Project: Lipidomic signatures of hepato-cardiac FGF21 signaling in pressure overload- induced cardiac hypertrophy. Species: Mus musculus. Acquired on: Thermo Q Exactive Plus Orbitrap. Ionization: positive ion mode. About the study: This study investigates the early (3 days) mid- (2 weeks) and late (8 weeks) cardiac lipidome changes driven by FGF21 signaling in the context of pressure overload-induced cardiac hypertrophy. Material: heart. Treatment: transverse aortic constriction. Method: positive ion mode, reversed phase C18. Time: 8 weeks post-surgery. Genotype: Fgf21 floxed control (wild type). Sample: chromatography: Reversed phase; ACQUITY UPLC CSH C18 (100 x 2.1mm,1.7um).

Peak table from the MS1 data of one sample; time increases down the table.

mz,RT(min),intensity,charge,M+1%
250.1550,7.42,5.5e5,-,-
170.1653,7.42,5.5e5,-,-
309.2171,7.42,5.2e5,-,-
177.1236,7.45,1.2e6,-,-
311.1964,7.45,7.0e5,-,-
230.1500,7.45,6.9e5,-,-
244.2019,7.45,5.9e5,-,-
213.1679,7.45,5.4e5,-,-
291.2542,7.45,5.2e5,-,-
281.2222,7.45,4.7e5,-,-
183.1573,7.45,4.5e5,-,-
263.1866,7.48,1.2e6,-,-
225.2072,7.48,1.1e6,-,-
243.1897,7.48,7.3e5,-,-
251.2117,7.48,6.3e5,-,-
259.1917,7.48,5.7e5,-,-
154.1421,7.48,5.0e5,-,-
218.1540,7.48,4.5e5,-,-
166.1340,7.51,1.2e6,-,-
278.2227,7.51,1.2e6,-,-
281.2335,7.51,1.1e6,-,-
168.1496,7.51,1.0e6,-,-
280.2131,7.51,9.6e5,-,-
187.1442,7.51,6.6e5,-,-
266.2055,7.51,6.5e5,-,-
294.2651,7.51,6.2e5,-,-
224.1838,7.51,5.9e5,-,-
269.1971,7.51,5.7e5,-,-
253.2216,7.51,5.5e5,-,-
279.2372,7.51,5.2e5,-,-
340.3937,7.51,5.1e5,-,-
275.2118,7.51,5.1e5,-,-
162.0915,7.51,5.1e5,-,-
220.1526,7.51,4.9e5,-,-
267.2178,7.54,1.2e6,-,-
238.1073,7.54,5.2e5,-,-
251.1391,7.54,4.8e5,-,-
307.2491,7.54,4.3e5,-,-
857.5858,7.57,1.0e6,-,-
226.1203,7.67,8.6e5,-,-
